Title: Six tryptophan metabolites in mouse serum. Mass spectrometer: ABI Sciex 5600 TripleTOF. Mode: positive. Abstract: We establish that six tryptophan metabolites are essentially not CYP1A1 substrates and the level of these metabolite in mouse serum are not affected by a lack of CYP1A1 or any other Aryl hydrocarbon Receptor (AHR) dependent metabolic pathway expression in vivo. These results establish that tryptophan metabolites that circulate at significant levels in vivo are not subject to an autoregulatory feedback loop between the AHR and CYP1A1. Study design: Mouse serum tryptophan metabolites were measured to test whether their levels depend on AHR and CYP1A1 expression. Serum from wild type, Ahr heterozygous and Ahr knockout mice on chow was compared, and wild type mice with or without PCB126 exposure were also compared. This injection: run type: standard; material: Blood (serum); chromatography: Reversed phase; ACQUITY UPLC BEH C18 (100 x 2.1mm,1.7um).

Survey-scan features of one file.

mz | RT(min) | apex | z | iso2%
295.8551 | 3.96 | 1.2e2 | - | -
368.2666 | 3.96 | 1.0e2 | - | -
284.8356 | 3.96 | 1.0e2 | - | -
121.0647 | 3.96 | 9.8e1 | - | -
278.8951 | 3.96 | 8.9e1 | - | -
141.0697 | 3.96 | 8.4e1 | - | -
279.8624 | 3.96 | 7.9e1 | - | -
174.9538 | 3.96 | 7.8e1 | - | -
257.0993 | 3.96 | 7.6e1 | - | -
139.9864 | 3.96 | 5.6e1 | - | -
123.0795 | 4.00 | 6.3e1 | - | -
234.9447 | 4.00 | 5.3e1 | - | -
296.8612 | 4.04 | 6.7e1 | - | -
313.1416 | 4.04 | 6.7e1 | - | -
53.9387 | 4.04 | 3.6e1 | - | -
409.2797 | 4.12 | 2.3e2 | - | -
533.3280 | 4.12 | 1.3e2 | - | -
228.0867 | 4.12 | 1.1e2 | - | -
181.0856 | 4.12 | 9.5e1 | - | -
302.1671 | 4.12 | 8.6e1 | - | -
341.0942 | 4.12 | 8.1e1 | - | -
299.1109 | 4.12 | 7.9e1 | - | -
277.8617 | 4.12 | 7.6e1 | - | -
186.9820 | 4.12 | 6.3e1 | - | -
193.9278 | 4.12 | 6.1e1 | - | -
144.9825 | 4.12 | 5.5e1 | - | -
258.2515 | 4.12 | 4.3e1 | - | -
90.4894 | 4.12 | 4.0e1 | - | -
219.8993 | 4.16 | 1.9e2 | - | -
336.1295 | 4.16 | 1.4e2 | - | -
155.0686 | 4.16 | 1.2e2 | - | -
253.1812 | 4.16 | 1.2e2 | - | -
201.0727 | 4.16 | 1.1e2 | - | -
436.3439 | 4.16 | 1.1e2 | - | -
271.2636 | 4.16 | 1.1e2 | - | -
392.8160 | 4.16 | 1.0e2 | - | -
247.8927 | 4.16 | 1.0e2 | - | -
183.9618 | 4.16 | 8.7e1 | - | -
483.3571 | 4.16 | 8.5e1 | - | -
245.0792 | 4.16 | 8.0e1 | - | -
186.9249 | 4.16 | 7.9e1 | - | -
178.1224 | 4.16 | 7.7e1 | - | -
199.0577 | 4.16 | 5.4e1 | - | -
67.8039 | 4.16 | 5.4e1 | - | -
206.0450 | 4.20 | 1.4e3 | - | -
191.1046 | 4.20 | 5.2e1 | - | -
374.2268 | 4.20 | 5.2e1 | - | -
195.1013 | 4.20 | 5.1e1 | - | -
384.3112 | 4.24 | 8.2e1 | - | -
253.8379 | 4.24 | 7.6e1 | - | -
419.3188 | 4.24 | 5.6e1 | - | -
184.9246 | 4.24 | 5.5e1 | - | -
369.1954 | 4.28 | 1.0e2 | - | -
140.9922 | 4.28 | 9.4e1 | - | -
395.2683 | 4.32 | 1.7e2 | - | -
158.1544 | 4.32 | 1.1e2 | - | -
820.8719 | 4.32 | 1.1e2 | - | -
429.2473 | 4.32 | 1.1e2 | - | -
89.5066 | 4.32 | 9.2e1 | - | -
216.1276 | 4.32 | 8.1e1 | - | -
115.9396 | 4.32 | 6.2e1 | - | -
413.2677 | 4.36 | 3.3e2 | 1 | -
191.9403 | 4.36 | 3.1e2 | - | -
133.9273 | 4.36 | 2.9e2 | - | -
279.0934 | 4.36 | 2.5e2 | - | -
245.1003 | 4.36 | 2.3e2 | - | -
131.9680 | 4.36 | 2.1e2 | - | -
351.2380 | 4.36 | 1.9e2 | - | -
352.2402 | 4.36 | 1.5e2 | - | -
161.0131 | 4.36 | 1.4e2 | - | -
221.1530 | 4.36 | 1.3e2 | - | -
237.8653 | 4.36 | 1.3e2 | - | -
90.5071 | 4.36 | 8.5e1 | - | -
305.1593 | 4.36 | 7.9e1 | - | -
259.8896 | 4.36 | 7.3e1 | - | -
195.1212 | 4.36 | 6.3e1 | - | -
125.0955 | 4.36 | 5.1e1 | - | -
117.9588 | 4.36 | 4.9e1 | - | -
511.3477 | 4.40 | 8.5e1 | - | -
141.9370 | 4.40 | 6.5e1 | - | -
90.9458 | 4.40 | 4.7e1 | - | -
261.1313 | 4.44 | 5.7e2 | - | -
275.1105 | 4.44 | 1.5e2 | - | -
241.8813 | 4.48 | 8.5e1 | - | -
374.2232 | 4.48 | 6.6e1 | - | -
367.2685 | 4.52 | 1.5e2 | - | -
171.0998 | 4.52 | 1.5e2 | - | -
385.2198 | 4.52 | 1.3e2 | - | -
484.3561 | 4.52 | 1.1e2 | - | -
371.3171 | 4.52 | 1.0e2 | - | -
258.1414 | 4.52 | 9.2e1 | - | -
307.0846 | 4.52 | 8.3e1 | - | -
396.2598 | 4.52 | 8.3e1 | - | -
160.9635 | 4.52 | 7.5e1 | - | -
214.1124 | 4.52 | 7.2e1 | - | -
309.2277 | 4.56 | 2.9e2 | - | -
99.9693 | 4.56 | 1.9e2 | - | -
296.8658 | 4.56 | 1.9e2 | - | -
209.9425 | 4.56 | 1.8e2 | - | -
167.1049 | 4.56 | 1.5e2 | - | -
153.0891 | 4.56 | 1.4e2 | - | -
187.9240 | 4.56 | 1.3e2 | - | -
140.9621 | 4.56 | 1.0e2 | - | -
67.5216 | 4.56 | 1.0e2 | - | -
235.1690 | 4.56 | 7.7e1 | - | -
278.8979 | 4.56 | 7.3e1 | - | -
373.1830 | 4.56 | 7.3e1 | - | -
101.9642 | 4.56 | 7.0e1 | - | -
114.0905 | 4.56 | 6.0e1 | - | -
157.0842 | 4.60 | 4.9e2 | - | -
410.2861 | 4.60 | 9.3e1 | - | -
313.1452 | 4.63 | 2.1e2 | - | -
183.0990 | 4.63 | 1.0e2 | - | -
295.8486 | 4.63 | 6.9e1 | - | -
314.9058 | 4.67 | 1.3e2 | - | -
158.0042 | 4.67 | 1.2e2 | - | -
304.8953 | 4.67 | 1.1e2 | - | -
505.3368 | 4.67 | 9.3e1 | - | -
139.1111 | 4.67 | 9.1e1 | - | -
207.0991 | 4.67 | 8.7e1 | - | -
387.8272 | 4.67 | 8.7e1 | - | -
111.0805 | 4.67 | 5.6e1 | - | -
372.1028 | 4.71 | 3.9e2 | - | -
294.8642 | 4.71 | 3.0e2 | - | -
249.1834 | 4.71 | 2.1e2 | - | -
475.2891 | 4.71 | 1.8e2 | - | -
445.2801 | 4.71 | 1.8e2 | - | -
181.0840 | 4.71 | 1.6e2 | - | -
230.8910 | 4.71 | 1.4e2 | - | -
239.2380 | 4.71 | 1.1e2 | - | -
332.2158 | 4.71 | 1.1e2 | - | -
134.0806 | 4.71 | 1.0e2 | - | -
83.0599 | 4.71 | 9.8e1 | - | -
226.9541 | 4.71 | 9.0e1 | - | -
247.8935 | 4.71 | 7.6e1 | - | -
91.0537 | 4.71 | 7.5e1 | - | -
151.0355 | 4.71 | 7.4e1 | - | -
141.0690 | 4.71 | 7.1e1 | - | -
208.9438 | 4.75 | 4.2e2 | - | -
327.1765 | 4.75 | 2.4e2 | - | -
69.0097 | 4.75 | 1.8e2 | - | -
276.1215 | 4.75 | 1.4e2 | - | -
274.1706 | 4.75 | 1.4e2 | - | -
151.0744 | 4.75 | 1.1e2 | - | -
519.1422 | 4.75 | 1.1e2 | - | -
54.4963 | 4.75 | 1.0e2 | - | -
181.9257 | 4.75 | 8.8e1 | - | -
111.0095 | 4.75 | 8.6e1 | - | -
167.0683 | 4.75 | 8.3e1 | - | -
216.1300 | 4.75 | 5.2e1 | - | -
185.1149 | 4.83 | 2.8e2 | - | -
95.9731 | 4.83 | 3.0e1 | - | -
225.1116 | 4.87 | 1.3e2 | - | -
209.0803 | 4.87 | 1.0e2 | - | -
352.2368 | 4.87 | 8.5e1 | - | -
413.2663 | 4.91 | 1.9e2 | 1 | -
271.1129 | 4.91 | 9.7e1 | - | -
174.9549 | 4.91 | 8.3e1 | - | -
183.9622 | 4.91 | 7.2e1 | - | -
132.9302 | 4.91 | 6.1e1 | - | -
141.0910 | 4.91 | 5.5e1 | - | -
158.0011 | 4.91 | 4.3e1 | - | -
185.0796 | 4.95 | 3.1e2 | - | -
299.1131 | 4.95 | 1.8e2 | - | -
287.1456 | 4.95 | 1.8e2 | - | -
341.0905 | 4.95 | 1.7e2 | - | -
525.3672 | 4.95 | 1.5e2 | - | -
241.8852 | 4.95 | 1.5e2 | - | -
459.2566 | 4.95 | 1.4e2 | - | -
316.1836 | 4.95 | 1.4e2 | - | -
295.8542 | 4.95 | 1.4e2 | - | -
363.0750 | 4.95 | 1.3e2 | - | -
87.9253 | 4.95 | 1.2e2 | - | -
384.3112 | 4.95 | 1.0e2 | - | -
67.9982 | 4.95 | 8.6e1 | - | -
151.1118 | 4.95 | 8.2e1 | - | -
184.9622 | 4.95 | 5.4e1 | - | -
207.0636 | 4.99 | 1.2e2 | - | -
385.2225 | 4.99 | 8.0e1 | - | -
279.1772 | 4.99 | 7.6e1 | - | -
141.9366 | 4.99 | 5.7e1 | - | -
305.1578 | 5.03 | 8.4e2 | - | -
283.1762 | 5.03 | 1.5e2 | - | -
251.1853 | 5.03 | 1.1e2 | - | -
278.0753 | 5.03 | 8.4e1 | - | -
223.0631 | 5.03 | 5.8e1 | - | -
341.0972 | 5.07 | 1.9e2 | - | -
511.3507 | 5.07 | 1.8e2 | - | -
98.9842 | 5.07 | 1.6e2 | - | -
253.1802 | 5.07 | 9.8e1 | - | -
332.2106 | 5.07 | 7.8e1 | - | -
139.0752 | 5.07 | 5.6e1 | - | -
90.9465 | 5.07 | 4.6e1 | - | -
121.0282 | 5.07 | 4.2e1 | - | -
275.8913 | 5.11 | 1.6e2 | - | -
82.0140 | 5.11 | 1.6e2 | - | -
135.9455 | 5.11 | 1.5e2 | - | -
183.9249 | 5.11 | 1.4e2 | - | -
138.9711 | 5.11 | 1.4e2 | - | -
219.8973 | 5.11 | 1.3e2 | - | -
